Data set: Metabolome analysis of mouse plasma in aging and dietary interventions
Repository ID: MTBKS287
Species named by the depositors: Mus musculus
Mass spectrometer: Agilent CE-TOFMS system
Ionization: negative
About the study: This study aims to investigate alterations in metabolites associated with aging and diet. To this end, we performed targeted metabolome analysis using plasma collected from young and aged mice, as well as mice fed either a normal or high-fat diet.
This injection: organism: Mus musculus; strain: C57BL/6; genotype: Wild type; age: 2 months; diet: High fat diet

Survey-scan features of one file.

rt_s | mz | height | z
928 | 61.363 | 2.0e3 | -
928 | 61.322 | 2.0e3 | -
929 | 137.043 | 2.1e3 | -
929 | 123.989 | 1.6e3 | -
929 | 62.131 | 1.4e3 | -
930 | 92.133 | 1.1e4 | -
930 | 92.224 | 4.1e3 | -
930 | 58.981 | 4.1e3 | -
930 | 120.792 | 2.7e3 | -
930 | 121.778 | 1.4e3 | -
931 | 60.148 | 7.1e3 | -
931 | 118.160 | 2.0e3 | -
931 | 72.995 | 1.4e3 | -
932 | 60.184 | 6.7e3 | -
932 | 60.207 | 6.3e3 | -
932 | 120.306 | 5.0e3 | -
932 | 60.374 | 4.9e3 | -
932 | 94.015 | 4.8e3 | -
932 | 60.518 | 3.9e3 | -
932 | 120.677 | 3.0e3 | -
932 | 118.401 | 1.9e3 | -
932 | 61.719 | 1.6e3 | -
933 | 121.136 | 2.8e3 | -
933 | 121.515 | 1.8e3 | -
934 | 59.761 | 1.0e4 | -
934 | 91.037 | 1.5e3 | -
934 | 682.024 | 1.4e3 | -
934 | 92.133 | 1.1e4 | -
934 | 92.336 | 2.9e3 | -
934 | 61.523 | 1.8e3 | -
936 | 58.740 | 4.1e3 | -
936 | 118.927 | 1.7e3 | -
936 | 124.040 | 1.7e3 | -
936 | 121.592 | 1.7e3 | -
936 | 60.166 | 7.1e3 | -
936 | 120.843 | 2.7e3 | -
936 | 62.031 | 2.5e3 | -
936 | 121.355 | 2.0e3 | -
936 | 94.992 | 1.7e3 | -
937 | 137.043 | 1.9e3 | -
937 | 123.990 | 1.6e3 | -
938 | 61.135 | 2.7e3 | -
938 | 61.345 | 2.0e3 | -
938 | 61.664 | 1.5e3 | -
938 | 60.234 | 6.5e3 | -
938 | 118.692 | 1.8e3 | -
940 | 194.984 | 2.8e3 | -
941 | 61.436 | 1.8e3 | -
942 | 120.217 | 5.9e3 | -
942 | 58.892 | 4.1e3 | -
942 | 66.000 | 1.4e3 | -
942 | 60.595 | 3.6e3 | -
942 | 124.035 | 2.2e3 | -
942 | 92.627 | 1.4e3 | -
943 | 60.627 | 3.4e3 | -
943 | 120.805 | 2.8e3 | -
943 | 60.863 | 2.7e3 | -
943 | 106.021 | 1.7e3 | -
943 | 61.911 | 1.4e3 | -
944 | 135.028 | 7.5e3 | -
944 | 61.094 | 2.9e3 | -
944 | 121.759 | 1.4e3 | -
944 | 118.438 | 1.9e3 | -
946 | 59.860 | 8.5e3 | -
946 | 58.606 | 3.6e3 | -
946 | 92.347 | 3.2e3 | -
946 | 117.055 | 2.4e3 | -
946 | 121.188 | 2.4e3 | -
946 | 58.972 | 4.1e3 | -
946 | 120.638 | 3.3e3 | -
947 | 92.191 | 4.7e3 | -
947 | 61.532 | 1.7e3 | -
948 | 58.838 | 4.0e3 | -
948 | 118.495 | 1.8e3 | -
948 | 61.108 | 2.8e3 | -
949 | 120.498 | 3.9e3 | -
949 | 60.663 | 3.2e3 | -
949 | 118.565 | 1.8e3 | -
950 | 58.736 | 4.1e3 | -
950 | 60.129 | 8.5e3 | -
951 | 58.758 | 4.1e3 | -
952 | 194.984 | 2.8e3 | -
952 | 118.933 | 1.9e3 | -
952 | 61.801 | 1.5e3 | -
952 | 121.566 | 1.6e3 | -
953 | 92.133 | 1.0e4 | -
953 | 118.730 | 1.7e3 | -
954 | 60.301 | 5.2e3 | -
954 | 77.023 | 1.8e3 | -
954 | 58.838 | 4.2e3 | -
955 | 60.220 | 6.2e3 | -
955 | 58.722 | 4.1e3 | -
956 | 59.931 | 7.6e3 | -
956 | 120.574 | 3.6e3 | -
956 | 60.709 | 3.1e3 | -
956 | 60.926 | 2.6e3 | -
956 | 106.021 | 1.9e3 | -
956 | 123.990 | 1.6e3 | -
956 | 58.941 | 4.8e3 | -
956 | 58.508 | 2.5e3 | -
958 | 120.357 | 4.8e3 | -
958 | 58.687 | 4.2e3 | -
958 | 194.988 | 2.5e3 | -
958 | 92.587 | 1.5e3 | -
958 | 60.863 | 2.7e3 | -
958 | 121.387 | 1.9e3 | -
958 | 123.993 | 1.7e3 | -
959 | 92.247 | 4.2e3 | -
959 | 61.710 | 1.5e3 | -
960 | 118.692 | 1.7e3 | -
960 | 119.885 | 7.7e3 | -
960 | 682.025 | 1.7e3 | -
960 | 118.869 | 1.6e3 | -
960 | 117.952 | 1.5e3 | -
961 | 60.686 | 3.1e3 | -
961 | 92.616 | 1.5e3 | -
962 | 60.365 | 4.9e3 | -
962 | 92.386 | 2.7e3 | -
962 | 61.090 | 3.1e3 | -
962 | 124.035 | 1.9e3 | -
963 | 119.746 | 9.2e3 | -
963 | 121.714 | 1.4e3 | -
964 | 194.984 | 2.7e3 | -
965 | 58.722 | 4.1e3 | -
965 | 666.025 | 1.4e3 | -
966 | 58.937 | 4.6e3 | -
966 | 92.162 | 5.5e3 | -
966 | 89.028 | 1.4e3 | -
967 | 120.173 | 7.2e3 | -
967 | 61.572 | 1.7e3 | -
967 | 61.696 | 1.5e3 | -
968 | 60.622 | 3.5e3 | -
968 | 144.991 | 2.5e3 | -
968 | 118.768 | 1.7e3 | -
968 | 344.977 | 1.5e3 | -
968 | 60.845 | 2.8e3 | -
968 | 120.932 | 2.4e3 | -
968 | 118.287 | 2.0e3 | -
968 | 118.154 | 2.0e3 | -
968 | 150.048 | 1.6e3 | -
969 | 60.663 | 3.2e3 | -
969 | 121.817 | 1.5e3 | -
970 | 194.988 | 2.6e3 | -
970 | 61.172 | 2.3e3 | -
970 | 154.999 | 1.6e3 | -
970 | 62.025 | 2.7e3 | -
970 | 123.990 | 1.6e3 | -
971 | 92.190 | 4.5e3 | -
971 | 92.308 | 3.4e3 | -
972 | 119.936 | 6.9e3 | -
972 | 106.021 | 2.0e3 | -
972 | 61.682 | 1.5e3 | -
972 | 61.728 | 1.5e3 | -
973 | 58.713 | 4.3e3 | -
973 | 163.027 | 1.9e3 | -
974 | 61.477 | 1.8e3 | -
974 | 152.059 | 1.7e3 | -
975 | 167.019 | 3.5e3 | -
976 | 60.148 | 7.2e3 | -
976 | 60.645 | 3.3e3 | -
976 | 118.698 | 1.7e3 | -
977 | 119.988 | 6.0e3 | -
977 | 194.984 | 2.8e3 | -
977 | 121.856 | 1.4e3 | -
978 | 60.686 | 3.2e3 | -
978 | 73.030 | 1.4e3 | -
979 | 58.532 | 2.8e3 | -
980 | 60.591 | 3.6e3 | -
980 | 60.863 | 2.6e3 | -
980 | 60.945 | 2.6e3 | -
980 | 62.028 | 2.4e3 | -
980 | 58.811 | 4.3e3 | -
980 | 120.990 | 2.4e3 | -
980 | 152.064 | 1.6e3 | -
981 | 59.819 | 9.7e3 | -
981 | 60.184 | 6.9e3 | -
981 | 61.208 | 2.3e3 | -
981 | 118.514 | 2.0e3 | -
981 | 118.692 | 1.8e3 | -
982 | 61.427 | 1.9e3 | -
982 | 92.576 | 1.8e3 | -
982 | 118.654 | 1.7e3 | -
982 | 60.148 | 7.3e3 | -
982 | 61.171 | 2.4e3 | -
982 | 137.043 | 2.1e3 | -
982 | 118.160 | 2.0e3 | -
983 | 61.271 | 2.2e3 | -
983 | 91.035 | 1.8e3 | -
983 | 106.021 | 1.7e3 | -
983 | 121.747 | 1.5e3 | -
984 | 62.062 | 1.5e3 | -
984 | 89.023 | 1.8e3 | -
984 | 121.419 | 1.8e3 | -
984 | 61.573 | 1.6e3 | -
984 | 92.610 | 1.5e3 | -
985 | 60.899 | 2.6e3 | -
985 | 92.571 | 1.8e3 | -
985 | 61.500 | 1.8e3 | -
986 | 119.771 | 9.0e3 | -
986 | 92.291 | 3.3e3 | -
